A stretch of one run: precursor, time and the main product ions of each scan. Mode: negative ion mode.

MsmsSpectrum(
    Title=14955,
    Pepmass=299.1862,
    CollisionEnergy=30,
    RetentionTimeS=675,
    productMz=[299.1884,59.0139,87.0083,174.1420],
    i=[999,603,436,192]
)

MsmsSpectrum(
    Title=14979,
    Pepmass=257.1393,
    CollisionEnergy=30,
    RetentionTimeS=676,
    productMz=[257.1411,153.0911,59.0142,155.0717,239.0941,64.0100,213.1133,213.1505,209.7796,87.0088,143.9145],
    i=[999,446,365,353,287,286,276,274,251,250,246]
)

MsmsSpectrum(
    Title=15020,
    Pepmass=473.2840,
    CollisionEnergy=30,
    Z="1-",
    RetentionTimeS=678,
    productMz=[473.2835,59.0137,87.0087,57.9680,413.8979],
    i=[999,349,113,70,62]
)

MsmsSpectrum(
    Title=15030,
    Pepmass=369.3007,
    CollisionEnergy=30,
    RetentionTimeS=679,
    productMz=[369.3054,59.0139,109.0481,59.0685],
    i=[999,582,215,210]
)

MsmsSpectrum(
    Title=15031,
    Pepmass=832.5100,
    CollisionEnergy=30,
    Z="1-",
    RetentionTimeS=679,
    productMz=[301.2176,269.2490,750.5069,257.2278,196.0367,192.9918,222.9273],
    i=[999,421,170,164,130,124,119]
)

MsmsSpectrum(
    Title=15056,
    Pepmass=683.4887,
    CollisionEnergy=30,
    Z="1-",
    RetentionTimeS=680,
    productMz=[329.2769,255.0321,130.0716,79.9544],
    i=[999,930,899,849]
)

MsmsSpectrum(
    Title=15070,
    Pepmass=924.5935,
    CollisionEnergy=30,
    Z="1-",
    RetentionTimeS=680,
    productMz=[141.0169,279.2331,388.9240,294.0175,311.8694,707.0236,249.1827],
    i=[999,60,53,52,50,48,40]
)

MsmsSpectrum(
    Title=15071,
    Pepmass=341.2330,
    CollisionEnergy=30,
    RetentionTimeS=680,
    productMz=[341.2341,59.0139,60.8482,147.6859,198.6472,150.7204,89.7198],
    i=[999,521,345,340,314,313,290]
)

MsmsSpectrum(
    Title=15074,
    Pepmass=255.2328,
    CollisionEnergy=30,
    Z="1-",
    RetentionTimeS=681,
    productMz=[255.2324,63.9463],
    i=[999,6]
)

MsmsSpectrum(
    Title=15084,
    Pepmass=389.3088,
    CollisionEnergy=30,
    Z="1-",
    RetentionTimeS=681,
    productMz=[59.0138,87.0085,253.8240,142.1282],
    i=[999,71,69,60]
)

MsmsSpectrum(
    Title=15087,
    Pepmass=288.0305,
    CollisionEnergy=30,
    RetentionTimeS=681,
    productMz=[59.0138,227.9736,203.9731,228.9807,185.9624],
    i=[999,136,116,47,46]
)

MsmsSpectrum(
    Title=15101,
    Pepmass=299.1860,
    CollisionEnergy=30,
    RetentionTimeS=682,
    productMz=[299.1892,59.0139,87.0089,62.9834,232.7437,141.0356,111.0467],
    i=[999,732,415,331,290,267,263]
)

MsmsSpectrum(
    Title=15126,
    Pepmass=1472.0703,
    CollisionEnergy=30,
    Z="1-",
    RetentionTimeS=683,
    productMz=[267.2334,688.4928,241.2171,253.2179,281.2501,542.1818,725.0786],
    i=[999,447,330,162,135,70,63]
)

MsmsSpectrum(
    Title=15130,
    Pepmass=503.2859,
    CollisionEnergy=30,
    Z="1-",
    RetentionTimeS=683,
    productMz=[59.0139,500.8392,229.0699,72.0815],
    i=[999,298,273,252]
)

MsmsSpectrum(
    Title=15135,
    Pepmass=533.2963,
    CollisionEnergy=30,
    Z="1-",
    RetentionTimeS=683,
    productMz=[59.0138,73.6677,243.1353,205.2850,102.5144,165.5510,128.0528,60.8347],
    i=[999,757,754,724,719,693,654,632]
)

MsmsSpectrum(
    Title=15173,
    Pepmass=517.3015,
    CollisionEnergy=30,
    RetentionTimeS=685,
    productMz=[59.0138,258.7927,132.8405,55.9265,249.2552],
    i=[999,468,467,466,408]
)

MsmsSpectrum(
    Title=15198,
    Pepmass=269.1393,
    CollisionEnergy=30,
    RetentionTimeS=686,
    productMz=[54.0067],
    i=[999]
)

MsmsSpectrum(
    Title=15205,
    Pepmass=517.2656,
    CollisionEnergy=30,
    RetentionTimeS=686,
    productMz=[59.0139,340.0216,240.9143,104.9863,302.0318],
    i=[999,384,350,333,311]
)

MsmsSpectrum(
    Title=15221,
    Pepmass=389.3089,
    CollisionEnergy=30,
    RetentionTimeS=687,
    productMz=[59.0138,99.0450,295.1554,50.0382],
    i=[999,69,60,52]
)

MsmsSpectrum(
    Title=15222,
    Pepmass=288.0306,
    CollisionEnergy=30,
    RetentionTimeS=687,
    productMz=[59.0138,227.9737,203.9733,185.9638,228.9816],
    i=[999,154,135,68,45]
)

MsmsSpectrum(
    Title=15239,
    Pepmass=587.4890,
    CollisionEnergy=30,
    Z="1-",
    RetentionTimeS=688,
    productMz=[63.2147,236.7199],
    i=[999,875]
)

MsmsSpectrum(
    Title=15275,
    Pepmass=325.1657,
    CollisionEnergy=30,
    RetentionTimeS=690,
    productMz=[281.2126,61.8854,239.7419,187.9349],
    i=[999,698,666,631]
)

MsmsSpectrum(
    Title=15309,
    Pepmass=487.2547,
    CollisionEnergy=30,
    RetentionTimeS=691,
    productMz=[59.0138,323.8242,209.2967,54.9910,67.2896],
    i=[999,463,431,365,363]
)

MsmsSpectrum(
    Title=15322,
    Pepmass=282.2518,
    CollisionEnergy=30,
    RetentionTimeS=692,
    productMz=[282.2525,83.0506,239.2031,103.5029],
    i=[999,131,75,67]
)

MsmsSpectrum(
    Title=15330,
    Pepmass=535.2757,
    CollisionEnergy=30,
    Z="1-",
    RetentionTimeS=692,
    productMz=[59.0137,121.8829,393.7763,97.0660,243.9035,254.7494],
    i=[999,799,774,749,747,678]
)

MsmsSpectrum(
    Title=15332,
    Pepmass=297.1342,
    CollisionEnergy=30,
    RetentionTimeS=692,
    productMz=[297.2431,297.2807,297.2059],
    i=[999,138,53]
)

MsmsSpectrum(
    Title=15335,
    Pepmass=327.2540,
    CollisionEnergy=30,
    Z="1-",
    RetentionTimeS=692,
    productMz=[327.2563,59.0139,97.5160,225.4504,70.4517,59.5654],
    i=[999,620,217,216,199,195]
)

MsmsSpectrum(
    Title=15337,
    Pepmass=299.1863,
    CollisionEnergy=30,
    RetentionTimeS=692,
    productMz=[299.1896,59.0139,87.0087,97.0658],
    i=[999,909,692,450]
)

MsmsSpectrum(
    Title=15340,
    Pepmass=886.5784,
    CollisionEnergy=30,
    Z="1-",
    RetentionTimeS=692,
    productMz=[141.0172,301.2176,289.6922,847.0640,262.1093,295.2659,199.9398,557.5098],
    i=[999,395,256,237,230,219,210,208]
)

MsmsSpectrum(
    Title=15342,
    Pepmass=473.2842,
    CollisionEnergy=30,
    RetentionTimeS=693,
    productMz=[473.2819,59.0138,97.0662,262.7774],
    i=[999,388,91,71]
)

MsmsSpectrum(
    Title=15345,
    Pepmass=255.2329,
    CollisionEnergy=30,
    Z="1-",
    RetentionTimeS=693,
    productMz=[255.2324,87.0088],
    i=[999,8]
)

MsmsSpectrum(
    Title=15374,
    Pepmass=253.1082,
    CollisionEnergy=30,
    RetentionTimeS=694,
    productMz=[209.1537,62.9450],
    i=[999,109]
)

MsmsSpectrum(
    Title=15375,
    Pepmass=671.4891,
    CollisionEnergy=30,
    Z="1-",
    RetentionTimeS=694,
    productMz=[257.2234,74.8876,81.1241,79.4873,257.5332,111.3292],
    i=[999,885,858,805,796,787]
)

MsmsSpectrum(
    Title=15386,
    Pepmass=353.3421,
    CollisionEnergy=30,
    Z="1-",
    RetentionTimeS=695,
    productMz=[59.0139,203.2165,92.0483,105.0562,111.0213],
    i=[999,882,773,753,695]
)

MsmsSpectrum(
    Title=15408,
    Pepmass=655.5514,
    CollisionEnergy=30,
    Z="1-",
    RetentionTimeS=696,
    productMz=[259.4626,364.6475,70.0346],
    i=[999,887,877]
)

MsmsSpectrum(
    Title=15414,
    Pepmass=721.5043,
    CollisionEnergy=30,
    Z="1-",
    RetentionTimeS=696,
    productMz=[633.5034,101.6205,273.5448,118.6039,260.9053,77.5360],
    i=[999,909,865,820,790,744]
)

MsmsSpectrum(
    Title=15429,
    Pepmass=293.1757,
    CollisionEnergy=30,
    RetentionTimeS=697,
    productMz=[193.1601,293.1776,249.1851,236.1053,119.1128],
    i=[999,638,412,256,228]
)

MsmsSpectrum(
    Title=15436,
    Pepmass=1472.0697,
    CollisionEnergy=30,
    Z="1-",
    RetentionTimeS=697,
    productMz=[253.2177,714.5042,281.2487,267.2335,1229.0573,279.2357,1374.2338,411.7760,1454.9827,277.2184,341.8748,273.9527,292.3041],
    i=[999,398,345,278,189,188,175,168,164,162,147,138,137]
)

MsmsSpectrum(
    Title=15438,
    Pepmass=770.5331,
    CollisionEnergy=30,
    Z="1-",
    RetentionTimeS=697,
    productMz=[267.2330,770.5311,295.2645,279.2330,168.0072,355.7221,244.1326],
    i=[999,395,392,171,85,62,54]
)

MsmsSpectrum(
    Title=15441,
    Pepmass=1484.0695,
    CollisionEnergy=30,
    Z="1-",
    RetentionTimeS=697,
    productMz=[277.2175,726.5051,269.2493,466.2918],
    i=[999,454,403,88]
)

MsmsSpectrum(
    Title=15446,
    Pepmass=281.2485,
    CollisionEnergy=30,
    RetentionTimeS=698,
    productMz=[281.2486,84.9316,57.8090,172.5505,239.5941,50.5730,73.1752],
    i=[999,16,15,14,14,14,13]
)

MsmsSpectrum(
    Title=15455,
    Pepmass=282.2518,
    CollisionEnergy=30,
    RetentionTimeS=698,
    productMz=[282.2518,89.4159,99.2005,58.7301,200.3966,195.0273,102.2635,128.2216,155.7854],
    i=[999,89,85,78,78,77,77,75,73]
)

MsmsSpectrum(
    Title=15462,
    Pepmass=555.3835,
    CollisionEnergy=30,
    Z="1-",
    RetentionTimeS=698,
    productMz=[555.3850,61.7099,72.3163,102.3355,307.7955,163.6409,96.7127],
    i=[999,55,19,18,18,18,16]
)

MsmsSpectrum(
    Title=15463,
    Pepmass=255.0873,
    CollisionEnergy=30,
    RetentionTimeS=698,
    productMz=[255.2324,255.1967,255.2611,255.1245,255.1622],
    i=[999,136,15,15,11]
)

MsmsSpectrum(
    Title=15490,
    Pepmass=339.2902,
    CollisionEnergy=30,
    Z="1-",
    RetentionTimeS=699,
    productMz=[339.2899,60.4196],
    i=[999,68]
)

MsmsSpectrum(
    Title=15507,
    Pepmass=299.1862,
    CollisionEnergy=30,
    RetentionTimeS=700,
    productMz=[59.0140,299.1888,87.0087,113.0612,117.0615,63.0621,74.9785],
    i=[999,959,702,410,332,303,277]
)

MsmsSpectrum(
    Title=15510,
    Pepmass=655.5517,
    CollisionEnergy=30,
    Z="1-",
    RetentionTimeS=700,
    productMz=[352.9645,140.1698,251.9373,375.0564],
    i=[999,971,951,897]
)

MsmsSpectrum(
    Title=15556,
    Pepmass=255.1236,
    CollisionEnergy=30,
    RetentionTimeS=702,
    productMz=[255.1233,50.9380],
    i=[999,517]
)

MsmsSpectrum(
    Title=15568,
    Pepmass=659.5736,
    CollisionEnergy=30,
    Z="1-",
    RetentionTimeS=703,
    productMz=[586.1432,131.9766,588.5176,98.7115],
    i=[999,951,889,812]
)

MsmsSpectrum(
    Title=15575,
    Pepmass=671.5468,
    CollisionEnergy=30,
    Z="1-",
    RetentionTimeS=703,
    productMz=[77.4637,186.7457,105.2759,160.3753,87.8332],
    i=[999,940,888,879,806]
)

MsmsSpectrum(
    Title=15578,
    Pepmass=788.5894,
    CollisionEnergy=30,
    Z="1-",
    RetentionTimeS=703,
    productMz=[702.5596,548.5018,116.9556,191.4850],
    i=[999,972,747,698]
)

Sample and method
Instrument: Thermo Orbitrap ID-X Tribrid
Study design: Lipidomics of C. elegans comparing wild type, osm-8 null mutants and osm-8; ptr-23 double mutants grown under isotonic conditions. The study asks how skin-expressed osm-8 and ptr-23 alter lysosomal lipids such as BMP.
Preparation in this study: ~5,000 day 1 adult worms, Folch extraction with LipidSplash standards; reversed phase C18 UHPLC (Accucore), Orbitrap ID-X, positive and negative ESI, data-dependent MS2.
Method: negative mode lipidomics, C18
Run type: pooled QC
Sample: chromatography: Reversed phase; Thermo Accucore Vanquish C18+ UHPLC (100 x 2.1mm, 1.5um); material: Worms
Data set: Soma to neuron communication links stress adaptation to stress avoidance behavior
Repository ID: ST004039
